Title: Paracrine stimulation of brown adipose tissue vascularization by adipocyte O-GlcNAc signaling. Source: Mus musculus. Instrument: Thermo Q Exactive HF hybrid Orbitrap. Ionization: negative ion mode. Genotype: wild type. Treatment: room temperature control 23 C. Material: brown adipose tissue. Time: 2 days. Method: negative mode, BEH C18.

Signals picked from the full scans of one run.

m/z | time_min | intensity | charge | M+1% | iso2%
300.0394 | 0.65 | 1.8e5 | - | - | -
471.1509 | 0.65 | 1.8e5 | - | - | -
140.9865 | 0.65 | 1.5e5 | - | - | -
379.0688 | 0.65 | 1.2e5 | - | - | -
200.0558 | 0.65 | 1.0e5 | - | - | -
161.0093 | 0.65 | 7.0e4 | - | - | -
101.0720 | 0.65 | 6.0e4 | - | - | -
124.3884 | 0.65 | 4.4e4 | - | - | -
364.0916 | 0.66 | 3.0e5 | - | - | -
272.9994 | 0.66 | 3.0e5 | - | - | -
402.1643 | 0.66 | 2.5e5 | - | - | -
375.1534 | 0.66 | 2.5e5 | - | - | -
175.0724 | 0.66 | 2.1e5 | - | - | -
361.1381 | 0.66 | 1.8e5 | - | - | -
231.0985 | 0.66 | 1.4e5 | - | - | -
75.5266 | 0.66 | 1.2e5 | - | - | -
109.0408 | 0.66 | 9.4e4 | - | - | -
175.0249 | 0.66 | 8.9e4 | - | - | -
232.0938 | 0.66 | 8.6e4 | - | - | -
92.9280 | 0.67 | 3.0e5 | - | - | -
251.0317 | 0.67 | 2.9e5 | - | - | -
298.0693 | 0.67 | 2.8e5 | - | - | -
108.0125 | 0.67 | 2.7e5 | - | - | -
277.0507 | 0.67 | 2.7e5 | - | - | -
259.9397 | 0.67 | 2.5e5 | - | - | -
164.0388 | 0.67 | 2.5e5 | - | - | -
176.0096 | 0.67 | 2.5e5 | - | - | -
116.0353 | 0.67 | 2.3e5 | - | - | -
94.9251 | 0.67 | 1.9e5 | - | - | -
161.9940 | 0.67 | 1.7e5 | - | - | -
448.0428 | 0.67 | 1.6e5 | - | - | -
280.1035 | 0.67 | 1.2e5 | - | - | -
307.1141 | 0.67 | 9.8e4 | - | - | -
73.0295 | 0.67 | 7.2e4 | - | - | -
195.0450 | 0.67 | 5.9e4 | - | - | -
203.0566 | 0.67 | 4.4e4 | - | - | -
149.0456 | 0.67 | 2.7e5 | - | - | -
143.0351 | 0.67 | 2.4e5 | - | - | -
131.0350 | 0.67 | 1.8e5 | - | - | -
282.0356 | 0.67 | 1.8e5 | - | - | -
216.0487 | 0.67 | 1.7e5 | - | - | -
250.0208 | 0.67 | 1.7e5 | - | - | -
141.9804 | 0.67 | 1.4e5 | - | - | -
229.0230 | 0.67 | 1.3e5 | - | - | -
202.0123 | 0.67 | 1.3e5 | - | - | -
386.0619 | 0.67 | 1.2e5 | - | - | -
257.0751 | 0.67 | 1.2e5 | - | - | -
93.0458 | 0.67 | 1.0e5 | - | - | -
159.0776 | 0.67 | 8.2e4 | - | - | -
274.0905 | 0.67 | 7.9e4 | - | - | -
155.0593 | 0.67 | 7.7e4 | - | - | -
588.0743 | 0.68 | 2.8e5 | - | - | -
426.0216 | 0.68 | 2.4e5 | - | - | -
220.0395 | 0.68 | 2.3e5 | - | - | -
168.0182 | 0.68 | 2.1e5 | - | - | -
86.7614 | 0.68 | 2.0e5 | - | - | -
400.0064 | 0.68 | 2.0e5 | - | - | -
283.1033 | 0.68 | 2.0e5 | - | - | -
334.0244 | 0.68 | 1.9e5 | - | - | -
293.0324 | 0.68 | 1.8e5 | - | - | -
196.0227 | 0.68 | 1.5e5 | - | - | -
618.0864 | 0.68 | 1.4e5 | - | - | -
281.0362 | 0.68 | 1.1e5 | - | - | -
560.0798 | 0.68 | 9.1e4 | - | - | -
232.9442 | 0.68 | 8.2e4 | - | - | -
177.0405 | 0.68 | 7.6e4 | - | - | -
132.0666 | 0.68 | 7.4e4 | - | - | -
438.0753 | 0.68 | 7.3e4 | - | - | -
168.0277 | 0.68 | 6.6e4 | - | - | -
306.0763 | 0.69 | 3.1e5 | - | - | -
222.0981 | 0.69 | 2.9e5 | - | - | -
520.9695 | 0.69 | 2.6e5 | - | - | -
506.0911 | 0.69 | 2.4e5 | - | - | -
228.0811 | 0.69 | 2.3e5 | - | - | -
166.0180 | 0.69 | 2.2e5 | - | - | -
171.0776 | 0.69 | 2.2e5 | - | - | -
296.1348 | 0.69 | 2.1e5 | - | - | -
468.9563 | 0.69 | 2.0e5 | - | - | -
193.0353 | 0.69 | 1.9e5 | - | - | -
99.0088 | 0.69 | 1.8e5 | - | - | -
100.0404 | 0.69 | 1.7e5 | - | - | -
348.0368 | 0.69 | 1.7e5 | - | - | -
228.0851 | 0.69 | 1.6e5 | - | - | -
259.0601 | 0.69 | 1.6e5 | - | - | -
504.9960 | 0.69 | 1.5e5 | - | - | -
349.9980 | 0.69 | 1.4e5 | - | - | -
122.0248 | 0.69 | 1.4e5 | - | - | -
257.1116 | 0.69 | 1.3e5 | - | - | -
142.0510 | 0.69 | 1.2e5 | - | - | -
110.0248 | 0.69 | 1.1e5 | - | - | -
264.1085 | 0.69 | 9.7e4 | - | - | -
452.0195 | 0.69 | 8.7e4 | - | - | -
282.0106 | 0.69 | 8.4e4 | - | - | -
430.0168 | 0.69 | 8.2e4 | - | - | -
365.9719 | 0.69 | 8.0e4 | - | - | -
288.0831 | 0.69 | 7.8e4 | - | - | -
120.9278 | 0.69 | 6.0e4 | - | - | -
433.9594 | 0.69 | 5.1e4 | - | - | -
259.9819 | 0.70 | 2.8e5 | - | - | -
343.9434 | 0.70 | 2.4e5 | - | - | -
